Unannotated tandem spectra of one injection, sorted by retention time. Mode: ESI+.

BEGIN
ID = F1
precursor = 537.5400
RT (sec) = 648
(535.560,6.9), (535.445,23.4), (535.321,9.6), (494.531,8.1), (458.950,8.6),
(441.292,8.0), (320.796,6.9), (287.116,7.1), (265.956,8.9), (142.937,100.0)
END

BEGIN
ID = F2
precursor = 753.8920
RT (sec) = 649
(751.592,100.0), (751.534,75.4), (712.375,46.8), (711.378,80.7), (710.382,75.4),
(709.379,64.9), (685.301,47.9), (423.274,35.1), (309.280,37.4), (277.143,35.7)
END

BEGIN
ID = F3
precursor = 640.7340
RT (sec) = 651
(638.679,26.4), (638.612,36.6), (638.565,27.2), (638.438,96.2), (638.422,36.2),
(637.960,23.8), (637.528,37.0), (637.433,100.0), (599.419,31.5), (158.825,23.8)
END

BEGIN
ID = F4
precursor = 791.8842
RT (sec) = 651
(789.514,100.0), (789.443,18.3), (554.532,17.7), (549.270,14.6), (535.290,22.6),
(497.305,38.3), (494.561,18.6), (317.209,20.0), (315.186,17.1), (177.126,14.6)
END

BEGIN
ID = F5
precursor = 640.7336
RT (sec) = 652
(638.496,57.3), (638.420,100.0), (637.523,60.9), (637.427,77.6), (629.959,37.0),
(272.695,35.4), (185.128,46.3), (173.157,46.3), (164.915,38.5), (115.088,31.2)
END

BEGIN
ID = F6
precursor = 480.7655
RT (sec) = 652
(478.347,27.8), (477.301,39.4), (443.075,34.8), (442.297,75.5), (441.297,100.0),
(413.262,43.2), (257.270,45.2), (206.041,37.4), (158.965,37.4), (123.113,30.3)
END

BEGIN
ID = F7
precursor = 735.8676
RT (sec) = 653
(733.542,100.0), (732.600,87.9), (497.306,67.0), (495.567,59.3), (494.559,78.0),
(483.290,63.7), (226.951,92.3), (220.124,59.3), (197.083,58.2), (164.917,79.1)
END

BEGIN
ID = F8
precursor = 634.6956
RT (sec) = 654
(632.390,67.8), (631.510,63.1), (571.524,40.3), (430.912,53.7), (404.190,54.4),
(398.208,47.0), (394.204,100.0), (362.928,42.9), (226.948,55.7), (158.963,57.0)
END

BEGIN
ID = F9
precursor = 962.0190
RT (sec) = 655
(959.650,74.0), (879.168,52.0), (799.537,51.0), (705.365,55.0), (660.372,100.0),
(647.247,55.0), (441.299,71.0), (380.187,51.0), (158.960,51.0), (130.169,57.0)
END

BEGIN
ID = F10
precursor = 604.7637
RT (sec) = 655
(602.536,14.6), (601.465,20.2), (586.468,15.0), (557.427,9.9), (493.366,9.7),
(348.250,13.0), (303.279,11.7), (210.926,16.5), (164.919,100.0), (142.936,27.6)
END

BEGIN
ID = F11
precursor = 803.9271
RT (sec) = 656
(801.575,56.6), (740.538,29.1), (739.522,32.6), (549.325,28.7), (498.325,31.8),
(497.309,51.6), (415.274,30.6), (414.272,34.5), (413.263,100.0), (226.954,33.0)
END

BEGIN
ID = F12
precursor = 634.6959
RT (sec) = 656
(632.442,51.9), (631.509,45.1), (598.437,41.2), (566.845,43.5), (379.187,48.1),
(362.933,81.7), (358.115,40.5), (226.951,100.0), (197.979,38.9), (158.963,38.9)
END

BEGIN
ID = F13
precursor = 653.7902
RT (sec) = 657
(652.239,26.2), (651.502,30.8), (651.445,100.0), (650.440,41.6), (611.421,25.7),
(541.324,32.2), (510.516,24.3), (424.470,25.7), (197.126,24.3), (91.055,24.8)
END

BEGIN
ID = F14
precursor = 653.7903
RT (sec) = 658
(651.549,22.9), (651.446,66.0), (650.544,21.0), (650.500,21.8), (650.441,100.0),
(637.455,19.9), (313.029,18.8), (297.256,20.7), (168.919,22.5), (163.048,21.4)
END

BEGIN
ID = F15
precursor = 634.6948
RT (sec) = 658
(632.544,63.6), (632.494,100.0), (632.404,59.4), (631.439,72.9), (613.498,97.9),
(570.447,75.0), (565.358,57.3), (404.176,63.6), (226.954,88.5), (158.960,90.6)
END

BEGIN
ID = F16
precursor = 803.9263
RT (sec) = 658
(801.584,39.6), (662.453,25.1), (634.412,34.9), (547.317,34.1), (497.306,100.0),
(413.327,28.5), (413.264,31.9), (369.367,24.3), (362.933,28.1), (187.153,25.5)
END

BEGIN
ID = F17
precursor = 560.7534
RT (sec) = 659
(558.335,100.0), (556.841,74.1), (524.353,79.3), (515.437,74.1), (400.822,94.8),
(390.185,94.8), (289.093,89.6), (282.095,70.7), (249.127,87.9), (99.042,75.8)
END

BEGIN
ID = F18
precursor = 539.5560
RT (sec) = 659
(537.618,11.5), (522.519,16.3), (521.510,23.5), (520.510,64.7), (502.497,14.0),
(311.265,13.7), (264.268,100.0), (252.265,14.1), (236.233,14.8), (142.938,54.0)
END

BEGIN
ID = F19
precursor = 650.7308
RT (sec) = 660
(648.485,48.8), (648.426,100.0), (647.561,19.3), (647.481,78.3), (647.418,26.0),
(611.506,14.0), (436.225,20.1), (396.210,23.4), (166.920,15.8), (164.921,22.6)
END

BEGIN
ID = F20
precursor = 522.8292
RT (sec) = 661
(521.300,54.3), (520.581,40.3), (520.502,51.7), (505.517,43.0), (480.511,100.0),
(265.273,34.2), (264.267,66.4), (254.287,38.9), (210.118,34.2), (109.102,36.3)
END

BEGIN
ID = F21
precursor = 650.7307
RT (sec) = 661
(648.489,72.5), (648.426,100.0), (647.483,60.8), (647.416,30.4), (461.399,22.3),
(438.226,23.9), (397.230,31.6), (250.263,21.9), (230.117,22.3), (164.917,38.1)
END

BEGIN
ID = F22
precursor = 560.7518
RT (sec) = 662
(559.135,72.4), (558.806,40.9), (558.440,100.0), (558.400,44.9), (484.379,38.6),
(412.281,47.2), (265.166,40.1), (242.247,40.1), (226.952,45.7), (122.039,52.8)
END

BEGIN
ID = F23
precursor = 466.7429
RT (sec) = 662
(463.783,61.1), (454.972,65.2), (450.438,59.7), (441.161,81.9), (427.298,87.5),
(399.358,58.3), (273.141,58.3), (270.304,65.2), (242.285,100.0), (241.217,65.2)
END

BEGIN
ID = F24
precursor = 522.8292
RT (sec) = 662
(520.973,48.7), (520.678,47.1), (520.584,72.3), (520.505,85.7), (481.530,50.4),
(480.516,100.0), (270.312,93.3), (264.265,75.7), (186.085,40.3), (139.089,39.5)
END

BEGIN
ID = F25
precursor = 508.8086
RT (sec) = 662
(507.295,91.3), (505.519,54.3), (505.377,100.0), (493.239,48.9), (371.175,48.9),
(325.817,48.9), (313.166,54.3), (297.205,52.2), (260.071,48.9), (122.116,54.3)
END

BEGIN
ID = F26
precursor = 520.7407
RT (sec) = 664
(518.475,48.3), (488.833,36.1), (485.794,41.5), (282.276,73.5), (270.308,62.6),
(265.272,87.1), (264.270,100.0), (263.264,35.4), (252.274,36.7), (153.124,35.4)
END

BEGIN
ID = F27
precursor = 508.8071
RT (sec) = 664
(507.221,79.0), (506.576,98.4), (505.837,90.3), (488.446,100.0), (462.802,83.9),
(439.150,85.5), (256.272,77.4), (249.787,85.5), (242.287,82.3), (141.053,74.2)
END

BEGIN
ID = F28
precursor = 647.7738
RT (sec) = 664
(645.492,58.0), (645.476,63.3), (644.476,41.4), (581.478,37.8), (577.372,32.5),
(430.204,33.1), (406.213,34.9), (283.112,37.8), (210.929,49.7), (164.920,100.0)
END

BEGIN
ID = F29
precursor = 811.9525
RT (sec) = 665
(809.577,47.0), (809.534,100.0), (724.528,69.2), (723.535,72.5), (675.274,78.4),
(471.213,58.8), (368.883,57.5), (232.909,60.8), (164.921,62.1), (146.119,78.4)
END

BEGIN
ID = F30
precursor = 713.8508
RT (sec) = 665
(711.535,42.9), (711.421,42.0), (710.614,30.5), (698.225,26.1), (671.373,28.8),
(650.439,48.7), (647.400,26.5), (646.412,100.0), (498.284,27.9), (399.296,29.2)
END

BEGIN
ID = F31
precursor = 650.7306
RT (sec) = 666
(648.488,70.1), (648.426,100.0), (647.480,94.6), (647.420,54.7), (609.298,27.5),
(607.309,26.0), (551.267,27.5), (401.319,43.0), (396.216,55.4), (164.918,57.8)
END

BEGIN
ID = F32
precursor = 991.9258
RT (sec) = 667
(989.700,24.3), (988.747,59.8), (987.651,33.2), (955.667,27.1), (787.637,24.8),
(786.619,30.8), (785.629,35.5), (784.605,82.7), (783.614,100.0), (694.418,24.8)
END

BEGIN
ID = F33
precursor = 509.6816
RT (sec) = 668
(507.439,39.4), (507.309,100.0), (506.549,57.7), (501.359,33.8), (481.186,32.4),
(470.378,35.9), (436.737,33.8), (413.251,44.4), (313.226,34.5), (117.054,31.7)
END

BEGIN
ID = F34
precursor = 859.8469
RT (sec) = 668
(857.673,68.3), (856.593,51.9), (787.420,48.1), (758.594,47.3), (757.596,91.5),
(604.224,48.8), (584.257,98.5), (583.251,100.0), (497.308,48.1), (270.987,64.4)
END

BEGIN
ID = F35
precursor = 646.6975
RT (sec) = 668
(644.504,100.0), (644.468,65.1), (643.535,87.8), (643.387,50.4), (642.938,49.6),
(628.600,51.2), (406.211,83.8), (396.223,65.9), (387.296,90.3), (164.916,96.8)
END

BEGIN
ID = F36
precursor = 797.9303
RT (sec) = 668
(795.566,75.3), (660.789,34.2), (650.457,32.3), (498.307,41.8), (497.308,100.0),
(323.250,50.0), (240.250,38.6), (184.073,31.6), (155.078,41.1), (115.069,32.3)
END

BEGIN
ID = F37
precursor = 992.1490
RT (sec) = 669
(989.774,21.4), (956.679,23.8), (860.452,25.3), (859.468,53.0), (786.619,37.4),
(785.619,56.9), (784.669,21.7), (784.610,73.3), (783.608,100.0), (288.180,21.0)
END

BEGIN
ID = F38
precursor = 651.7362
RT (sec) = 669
(649.598,45.2), (649.440,92.4), (648.425,100.0), (438.218,43.2), (420.211,47.3),
(383.271,43.8), (362.931,45.2), (303.188,62.3), (282.323,51.4), (164.919,53.4)
END

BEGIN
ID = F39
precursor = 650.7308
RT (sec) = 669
(648.602,91.0), (648.541,71.8), (647.613,41.8), (647.532,78.0), (629.728,32.8),
(607.413,45.2), (438.306,100.0), (396.285,45.8), (395.255,46.9), (164.949,35.6)
END

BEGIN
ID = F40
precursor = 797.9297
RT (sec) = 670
(795.726,63.5), (795.704,50.0), (794.725,51.6), (713.703,46.8), (498.400,76.2),
(497.395,100.0), (313.330,70.7), (301.142,59.5), (239.285,46.0), (158.993,43.7)
END

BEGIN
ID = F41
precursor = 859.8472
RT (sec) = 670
(859.850,38.1), (857.835,57.4), (799.713,33.0), (797.753,42.1), (791.675,41.1),
(757.737,57.9), (653.655,40.1), (603.335,53.3), (583.364,100.0), (501.456,34.0)
END

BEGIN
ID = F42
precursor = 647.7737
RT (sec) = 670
(644.658,39.5), (608.428,42.0), (580.589,38.9), (508.969,34.6), (438.311,55.5),
(396.286,59.8), (394.269,48.1), (347.734,35.8), (264.316,100.0), (142.959,48.8)
END

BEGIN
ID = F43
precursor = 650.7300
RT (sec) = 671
(648.789,35.8), (648.610,95.3), (648.544,82.1), (647.601,62.1), (647.534,100.0),
(439.306,33.7), (420.296,37.4), (396.292,54.7), (390.252,33.2), (164.948,80.0)
END

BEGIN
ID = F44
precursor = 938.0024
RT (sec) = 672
(937.992,38.7), (935.818,34.4), (934.883,100.0), (799.718,38.0), (776.695,36.8),
(731.947,34.4), (681.469,54.0), (660.487,44.8), (659.489,60.7), (237.209,36.2)
END

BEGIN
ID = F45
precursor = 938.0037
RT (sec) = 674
(936.212,62.8), (936.017,57.8), (935.919,66.1), (798.882,82.6), (776.819,66.9),
(682.600,54.5), (681.598,100.0), (662.612,52.9), (660.611,55.4), (659.609,89.3)
END

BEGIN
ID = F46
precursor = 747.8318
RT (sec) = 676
(745.975,60.0), (745.596,97.9), (744.543,54.3), (710.528,51.4), (709.516,100.0),
(519.382,57.2), (508.673,50.7), (498.396,50.7), (469.362,79.3), (164.950,53.6)
END

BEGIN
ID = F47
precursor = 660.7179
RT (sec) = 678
(658.588,72.5), (658.368,48.6), (657.552,55.6), (657.359,82.4), (588.514,46.5),
(429.280,47.2), (420.216,100.0), (418.185,46.5), (301.211,57.0), (243.174,73.2)
END

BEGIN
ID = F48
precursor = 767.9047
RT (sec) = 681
(765.690,100.0), (764.804,20.8), (632.646,11.8), (567.010,14.6), (509.408,11.3),
(509.371,10.3), (502.495,12.6), (498.403,13.5), (497.401,31.4), (313.326,22.9)
END

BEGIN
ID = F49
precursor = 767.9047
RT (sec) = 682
(766.042,20.1), (765.550,100.0), (764.638,41.7), (704.503,18.2), (500.393,20.1),
(498.892,29.7), (497.299,44.7), (239.234,17.6), (236.144,26.5), (226.948,17.6)
END

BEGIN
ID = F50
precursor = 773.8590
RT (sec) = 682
(771.487,100.0), (770.625,37.7), (770.567,22.6), (770.553,25.8), (637.423,23.0),
(636.418,31.4), (559.239,25.4), (494.273,43.3), (309.242,25.4), (226.949,32.1)
END

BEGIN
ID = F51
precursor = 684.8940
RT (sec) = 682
(682.514,64.3), (681.606,100.0), (681.457,99.0), (667.579,67.3), (619.413,68.4),
(618.404,66.3), (542.456,64.3), (541.458,93.9), (536.276,65.3), (107.085,90.8)
END

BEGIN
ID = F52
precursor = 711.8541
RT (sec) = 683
(709.491,100.0), (708.518,45.1), (664.444,64.3), (648.415,48.4), (646.409,48.4),
(575.472,39.1), (569.444,35.8), (496.262,50.3), (495.251,45.1), (375.302,55.0)
END

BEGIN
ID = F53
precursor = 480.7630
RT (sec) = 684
(478.436,78.5), (478.391,69.6), (478.301,89.9), (447.069,64.6), (442.301,100.0),
(441.296,79.7), (326.331,70.9), (256.301,97.5), (177.047,63.3), (100.076,72.2)
END

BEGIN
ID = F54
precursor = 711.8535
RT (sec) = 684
(709.508,100.0), (708.493,60.9), (648.428,50.0), (646.418,75.4), (628.419,62.7),
(518.269,42.7), (480.327,45.5), (364.169,43.7), (347.275,43.7), (309.270,49.1)
END

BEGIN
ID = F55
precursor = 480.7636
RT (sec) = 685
(478.378,100.0), (477.412,60.5), (442.367,50.6), (441.378,55.5), (422.469,72.8),
(354.250,70.4), (308.236,50.6), (217.088,51.8), (158.995,53.1), (149.075,55.5)
END

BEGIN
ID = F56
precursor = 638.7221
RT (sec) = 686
(636.679,15.8), (636.630,10.6), (636.537,100.0), (635.612,14.4), (620.543,27.4),
(569.556,20.4), (542.584,11.8), (380.289,11.7), (363.258,12.2), (284.320,11.7)
END

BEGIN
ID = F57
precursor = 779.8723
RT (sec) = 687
(777.695,45.7), (776.713,15.5), (776.673,13.1), (733.657,21.7), (713.666,13.9),
(712.671,27.9), (711.669,100.0), (648.550,13.5), (589.585,11.8), (371.166,11.0)
END

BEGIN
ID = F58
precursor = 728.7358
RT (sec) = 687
(726.721,12.9), (725.668,22.8), (725.630,16.4), (686.560,26.4), (685.561,52.3),
(665.574,14.6), (664.576,21.5), (662.552,20.0), (661.547,39.7), (660.545,100.0)
END

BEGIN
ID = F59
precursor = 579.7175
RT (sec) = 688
(577.886,80.2), (577.515,67.9), (577.488,65.4), (577.411,88.9), (564.107,58.0),
(464.487,64.2), (417.254,55.6), (284.293,98.8), (257.236,59.3), (142.936,100.0)
END

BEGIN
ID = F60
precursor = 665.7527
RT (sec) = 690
(663.755,17.6), (663.439,100.0), (662.766,31.2), (662.595,15.0), (662.558,17.1),
(662.443,66.1), (438.227,19.4), (396.215,25.7), (393.218,18.6), (366.240,15.5)
END

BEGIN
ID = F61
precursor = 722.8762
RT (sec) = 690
(720.600,26.6), (719.810,28.1), (719.537,23.4), (719.474,26.3), (718.813,31.8),
(685.436,100.0), (545.251,20.1), (439.497,24.1), (344.143,19.7), (162.090,20.4)
END

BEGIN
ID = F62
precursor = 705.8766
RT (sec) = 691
(703.559,99.1), (703.445,64.9), (702.582,60.5), (702.531,78.1), (663.449,100.0),
(662.432,57.0), (642.419,54.4), (637.419,79.8), (636.430,75.4), (387.449,51.8)
END

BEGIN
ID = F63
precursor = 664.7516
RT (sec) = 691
(662.594,28.0), (662.440,100.0), (661.599,27.3), (661.491,18.3), (661.426,59.6),
(644.583,23.3), (438.229,38.7), (393.214,21.7), (385.255,18.7), (129.105,21.0)
END

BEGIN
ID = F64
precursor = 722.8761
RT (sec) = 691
(720.510,17.4), (719.823,16.9), (719.491,15.8), (718.815,19.0), (686.437,28.3),
(685.436,100.0), (660.431,19.7), (652.445,16.4), (651.435,17.7), (99.045,14.8)
END

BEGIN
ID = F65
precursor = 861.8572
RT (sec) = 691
(859.588,86.9), (797.477,64.1), (758.600,52.4), (660.429,60.0), (605.243,100.0),
(584.257,86.9), (583.254,95.1), (535.266,62.1), (329.032,60.7), (230.990,51.0)
END

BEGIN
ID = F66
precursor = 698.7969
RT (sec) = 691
(696.634,39.3), (695.570,36.0), (682.566,43.8), (566.891,40.5), (520.505,38.8),
(445.291,25.6), (359.765,28.9), (265.273,33.5), (264.267,100.0), (226.958,30.6)
END

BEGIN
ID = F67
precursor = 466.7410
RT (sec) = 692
(463.302,63.7), (449.752,51.6), (428.196,56.1), (322.341,50.6), (265.956,100.0),
(242.285,53.8), (239.143,53.8), (214.255,48.4), (129.986,54.9), (113.128,48.4)
END

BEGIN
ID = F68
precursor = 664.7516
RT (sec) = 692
(662.741,17.1), (662.599,20.4), (662.440,100.0), (661.592,34.4), (661.506,28.3),
(661.433,82.5), (438.226,21.8), (422.238,17.1), (409.201,22.0), (396.217,22.0)
END

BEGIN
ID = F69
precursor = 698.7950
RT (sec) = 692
(696.635,66.0), (696.596,85.5), (696.531,100.0), (696.514,61.8), (566.885,73.2),
(520.522,63.9), (430.906,67.0), (264.267,87.6), (226.957,82.5), (205.108,89.7)
END

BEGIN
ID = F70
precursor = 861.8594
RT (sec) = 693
(859.693,48.0), (859.544,52.8), (797.479,37.1), (758.607,30.6), (757.602,41.5),
(722.555,29.3), (660.422,43.2), (605.239,69.0), (583.249,100.0), (575.423,31.4)
END

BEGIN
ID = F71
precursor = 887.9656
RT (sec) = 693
(885.694,49.6), (885.599,44.2), (885.487,100.0), (753.555,93.8), (665.475,45.7),
(659.360,61.2), (497.294,51.9), (466.548,46.5), (370.174,42.6), (325.306,39.5)
END

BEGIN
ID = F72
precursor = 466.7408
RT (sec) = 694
(464.399,59.7), (440.738,62.7), (395.287,58.2), (389.780,56.7), (353.262,53.7),
(265.962,58.2), (230.777,59.7), (214.252,68.6), (149.029,100.0), (109.038,98.5)
END

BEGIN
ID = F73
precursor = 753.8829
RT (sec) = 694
(751.532,100.0), (710.392,35.9), (709.394,53.0), (511.324,44.7), (498.312,35.3),
(483.288,67.1), (313.271,57.1), (243.172,34.7), (226.947,45.3), (201.129,34.7)
END

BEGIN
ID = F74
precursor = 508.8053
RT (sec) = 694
(506.475,77.8), (506.421,88.9), (453.825,93.7), (380.133,100.0), (326.347,84.1),
(287.177,84.1), (256.303,92.0), (256.262,82.5), (240.230,73.0), (188.087,85.7)
END

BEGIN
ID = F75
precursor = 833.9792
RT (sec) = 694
(831.677,100.0), (831.606,49.5), (830.600,51.4), (773.518,87.4), (769.464,59.2),
(763.504,61.2), (663.443,50.5), (520.437,53.4), (409.327,47.6), (316.201,47.6)
END

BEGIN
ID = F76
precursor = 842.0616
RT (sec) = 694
(839.667,5.0), (839.499,8.2), (838.658,6.0), (775.526,14.5), (774.524,37.4),
(773.520,100.0), (517.277,8.0), (498.311,5.6), (497.310,14.2), (291.197,7.0)
END

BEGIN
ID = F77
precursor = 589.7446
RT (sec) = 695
(587.505,20.5), (587.463,14.8), (334.244,11.6), (333.240,16.6), (314.275,30.2),
(313.273,100.0), (259.204,33.7), (257.246,12.0), (241.197,14.1), (135.113,28.9)
END

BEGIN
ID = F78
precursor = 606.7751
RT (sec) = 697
(604.537,58.5), (603.412,100.0), (562.984,45.3), (538.737,46.2), (537.448,52.8),
(461.709,44.4), (348.263,60.4), (269.955,49.1), (172.147,42.5), (164.920,71.7)
END

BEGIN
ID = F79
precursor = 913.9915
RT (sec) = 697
(911.602,36.8), (911.489,39.6), (910.704,40.6), (775.530,59.4), (774.522,100.0),
(773.523,88.7), (751.534,40.6), (660.366,36.8), (659.366,37.3), (657.342,40.1)
END

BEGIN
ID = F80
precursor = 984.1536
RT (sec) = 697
(980.755,53.2), (915.593,100.0), (914.586,79.0), (913.580,95.2), (893.622,49.2),
(777.542,54.0), (686.471,58.1), (672.485,59.7), (671.485,50.8), (336.221,57.3)
END

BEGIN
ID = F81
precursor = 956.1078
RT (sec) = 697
(953.731,60.2), (774.528,79.6), (753.545,100.0), (701.482,74.5), (644.448,67.4),
(643.449,95.9), (629.475,65.3), (497.328,62.2), (350.196,60.2), (301.220,60.2)
END

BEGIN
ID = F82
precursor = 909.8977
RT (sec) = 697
(906.678,19.3), (775.520,25.3), (774.522,42.5), (773.519,100.0), (659.357,14.4),
(657.341,23.2), (549.489,14.2), (517.279,14.1), (497.320,15.9), (158.962,12.9)
END

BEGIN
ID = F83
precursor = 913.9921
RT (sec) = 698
(911.678,93.7), (774.528,100.0), (752.532,64.9), (751.523,71.2), (660.372,64.9),
(659.417,62.2), (659.359,87.4), (657.346,89.2), (226.944,63.1), (164.922,63.1)
END

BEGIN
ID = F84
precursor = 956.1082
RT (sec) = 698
(953.680,26.1), (953.619,26.1), (911.510,26.1), (754.549,31.8), (753.541,100.0),
(699.438,24.9), (607.493,31.4), (494.319,23.3), (349.195,31.4), (335.214,44.1)
END

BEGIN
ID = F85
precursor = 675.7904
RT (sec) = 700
(673.624,69.7), (673.534,66.7), (672.594,96.0), (640.954,84.8), (613.487,68.7),
(606.396,67.7), (421.262,95.0), (403.266,76.8), (247.827,68.7), (142.934,100.0)
END

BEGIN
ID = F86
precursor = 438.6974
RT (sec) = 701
(417.983,72.2), (385.934,75.9), (382.432,74.1), (377.053,81.5), (372.160,75.9),
(315.185,81.5), (284.293,74.1), (251.117,70.4), (214.257,100.0), (212.235,88.9)
END

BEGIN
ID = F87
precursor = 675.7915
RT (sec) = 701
(657.465,54.6), (637.423,39.1), (616.354,35.4), (613.484,52.2), (589.457,91.9),
(588.455,67.7), (435.280,100.0), (421.227,38.5), (420.220,60.9), (349.263,39.1)
END

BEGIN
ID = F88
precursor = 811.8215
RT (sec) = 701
(809.586,42.9), (808.595,32.3), (674.440,82.9), (583.246,79.3), (555.224,100.0),
(516.470,27.8), (426.495,33.8), (226.952,38.9), (193.191,29.3), (146.118,66.7)
END

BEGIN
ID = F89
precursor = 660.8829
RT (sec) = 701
(657.570,87.0), (657.531,59.8), (621.436,96.8), (601.432,55.5), (438.232,72.8),
(422.224,85.9), (396.212,100.0), (351.289,70.7), (242.279,57.6), (119.090,54.3)
END

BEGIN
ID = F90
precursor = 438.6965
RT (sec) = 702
(436.372,54.3), (392.394,48.1), (387.236,60.5), (371.162,100.0), (299.367,54.3),
(280.078,50.6), (245.055,53.1), (226.947,48.1), (192.135,51.9), (148.124,46.9)
END

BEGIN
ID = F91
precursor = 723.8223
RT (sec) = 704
(721.609,37.6), (721.506,59.9), (720.557,27.7), (719.815,31.6), (686.440,53.2),
(685.435,99.0), (495.295,88.6), (470.285,32.3), (469.277,100.0), (285.242,52.5)
END

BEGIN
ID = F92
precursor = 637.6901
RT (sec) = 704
(635.492,100.0), (634.486,41.9), (634.419,96.8), (569.323,51.0), (395.185,51.0),
(387.298,47.7), (379.188,91.6), (362.924,45.8), (294.943,39.3), (270.184,43.9)
END

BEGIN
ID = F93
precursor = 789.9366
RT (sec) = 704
(787.638,25.5), (787.561,21.0), (724.500,33.6), (723.504,100.0), (564.467,22.6),
(563.465,68.7), (469.276,20.7), (419.306,17.7), (211.204,20.0), (125.107,31.0)
END

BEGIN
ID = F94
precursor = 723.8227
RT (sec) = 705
(721.483,19.4), (720.584,17.1), (720.568,20.6), (686.434,20.7), (685.432,100.0),
(660.425,10.7), (495.291,35.2), (470.272,15.8), (469.277,29.4), (211.204,13.8)
END

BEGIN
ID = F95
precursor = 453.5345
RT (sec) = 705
(451.266,18.3), (451.213,21.9), (450.365,19.6), (226.950,18.3), (217.109,23.3),
(216.928,18.7), (188.037,51.1), (187.034,100.0), (165.132,19.6), (158.961,16.9)
END

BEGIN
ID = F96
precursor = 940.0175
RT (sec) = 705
(937.704,48.5), (778.529,49.1), (777.544,47.9), (684.373,44.9), (683.366,43.0),
(674.432,61.8), (659.361,100.0), (637.391,37.6), (521.320,38.2), (331.315,37.0)
END

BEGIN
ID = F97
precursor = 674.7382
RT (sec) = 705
(672.535,39.8), (671.500,43.1), (637.401,40.3), (598.487,29.3), (593.469,40.3),
(492.162,28.7), (448.211,35.3), (421.220,37.0), (420.210,100.0), (387.197,41.4)
END

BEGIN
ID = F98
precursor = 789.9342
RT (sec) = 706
(787.642,44.7), (787.600,32.5), (725.495,37.9), (724.497,69.9), (723.510,100.0),
(701.559,30.6), (563.459,51.5), (495.304,32.1), (378.925,31.6), (248.995,43.2)
END

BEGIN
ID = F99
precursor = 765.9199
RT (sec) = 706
(763.566,91.0), (762.520,100.0), (506.269,80.9), (502.402,66.3), (501.390,84.3),
(500.392,97.8), (497.300,69.7), (447.352,61.8), (442.329,58.4), (263.145,60.7)
END

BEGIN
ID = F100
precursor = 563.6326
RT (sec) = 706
(561.393,59.0), (560.492,42.7), (560.378,49.7), (546.484,43.3), (527.405,47.9),
(430.911,100.0), (362.927,71.3), (294.938,43.3), (226.951,59.0), (158.963,53.8)
END

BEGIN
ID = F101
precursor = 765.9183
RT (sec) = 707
(763.825,33.3), (763.533,43.9), (762.612,40.4), (762.515,100.0), (761.515,30.8),
(525.444,26.3), (502.409,28.8), (498.309,34.3), (497.307,34.3), (431.171,28.3)
END

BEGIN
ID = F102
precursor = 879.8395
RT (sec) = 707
(877.642,20.2), (877.596,17.6), (876.588,13.6), (813.452,16.8), (812.471,38.1),
(811.457,100.0), (674.437,20.6), (555.218,13.8), (285.179,12.4), (267.169,13.4)
END

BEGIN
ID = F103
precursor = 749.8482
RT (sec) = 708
(747.853,49.7), (747.537,76.7), (746.846,100.0), (746.643,45.4), (746.540,52.8),
(745.831,47.2), (710.387,55.8), (709.385,57.7), (496.293,43.6), (495.293,98.8)
END

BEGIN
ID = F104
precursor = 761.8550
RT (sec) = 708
(759.682,36.2), (759.537,62.1), (759.475,41.0), (758.647,42.2), (758.558,54.2),
(673.539,36.8), (498.316,39.2), (497.307,100.0), (240.002,34.4), (185.042,41.6)
END

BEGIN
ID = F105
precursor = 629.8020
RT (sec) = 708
(627.373,23.9), (627.337,27.4), (626.616,36.7), (626.476,35.4), (612.460,25.7),
(388.300,28.8), (387.295,100.0), (374.285,54.8), (358.255,22.6), (268.274,22.6)
END

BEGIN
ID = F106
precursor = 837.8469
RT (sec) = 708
(835.601,91.9), (834.731,72.4), (834.606,75.9), (833.593,71.3), (765.576,71.3),
(637.414,81.7), (552.508,73.6), (291.188,100.0), (289.183,70.1), (226.949,77.0)
END

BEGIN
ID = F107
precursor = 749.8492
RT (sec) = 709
(747.849,38.4), (747.578,23.8), (747.526,33.5), (746.851,57.0), (709.380,51.8),
(496.299,35.8), (495.577,26.1), (495.293,100.0), (494.567,23.8), (483.298,30.3)
END

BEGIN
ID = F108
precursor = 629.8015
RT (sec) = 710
(627.527,20.7), (627.486,25.7), (626.590,24.4), (388.300,65.5), (387.296,100.0),
(373.287,42.1), (276.276,21.7), (226.953,21.4), (143.123,19.1), (108.074,29.4)
END

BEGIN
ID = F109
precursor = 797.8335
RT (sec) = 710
(795.600,76.5), (795.551,88.6), (794.635,46.2), (793.592,44.7), (664.452,100.0),
(555.406,65.9), (497.314,40.1), (440.254,39.4), (350.225,44.7), (183.072,49.2)
END

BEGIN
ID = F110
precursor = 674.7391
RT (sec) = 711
(672.600,51.6), (672.516,90.8), (671.464,100.0), (636.485,64.1), (635.483,44.2),
(605.368,53.3), (420.217,68.3), (387.234,47.5), (379.195,64.1), (232.911,50.8)
END

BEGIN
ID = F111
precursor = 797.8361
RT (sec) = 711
(794.561,34.3), (793.579,40.0), (734.507,30.3), (663.444,30.8), (543.291,40.6),
(498.317,48.6), (497.308,100.0), (495.370,32.6), (331.309,41.7), (226.952,45.1)
END

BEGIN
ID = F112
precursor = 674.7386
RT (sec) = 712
(672.557,77.7), (672.490,100.0), (671.598,55.4), (671.395,54.5), (635.484,55.4),
(607.401,71.9), (605.378,54.5), (421.217,50.4), (420.216,65.3), (408.214,52.1)
END

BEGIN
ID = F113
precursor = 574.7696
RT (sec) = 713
(572.526,100.0), (558.526,60.0), (554.499,45.5), (530.956,45.5), (375.093,54.6),
(352.245,72.7), (339.236,53.7), (338.339,45.5), (264.273,55.5), (149.160,48.2)
END

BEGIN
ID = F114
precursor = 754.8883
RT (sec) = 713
(752.644,57.9), (752.533,75.0), (751.530,100.0), (710.376,36.6), (688.457,62.8),
(632.384,36.0), (620.428,45.1), (511.323,47.0), (501.406,37.8), (483.290,79.2)
END

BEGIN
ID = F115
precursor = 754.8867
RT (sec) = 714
(752.630,94.5), (752.540,93.4), (689.459,89.0), (621.425,89.0), (620.421,100.0),
(511.323,93.4), (497.303,89.0), (484.292,73.6), (483.293,79.1), (313.270,84.6)
END

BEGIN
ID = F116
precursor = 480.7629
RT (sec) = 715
(479.262,36.3), (477.443,39.8), (462.459,100.0), (441.305,43.4), (377.223,39.8),
(270.318,35.4), (267.290,36.3), (256.261,40.7), (165.157,41.6), (137.130,37.2)
END

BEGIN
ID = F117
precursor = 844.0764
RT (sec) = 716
(844.085,49.7), (841.688,100.0), (841.464,27.4), (644.427,33.3), (589.484,24.0),
(587.464,42.0), (585.447,69.5), (497.323,27.1), (461.358,25.3), (313.263,28.8)
END

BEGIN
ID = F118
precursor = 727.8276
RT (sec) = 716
(725.663,17.6), (725.597,19.1), (724.568,17.3), (724.429,15.2), (686.438,33.7),
(685.435,100.0), (662.441,15.8), (593.367,24.0), (435.331,17.9), (355.259,21.8)
END

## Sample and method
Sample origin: Cyanobacteria
Acquired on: maXis
Preparation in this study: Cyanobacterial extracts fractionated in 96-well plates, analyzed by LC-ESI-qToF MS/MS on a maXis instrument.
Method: LC-ESI-qToF MS/MS, maXis
Project: Cyanobacteria
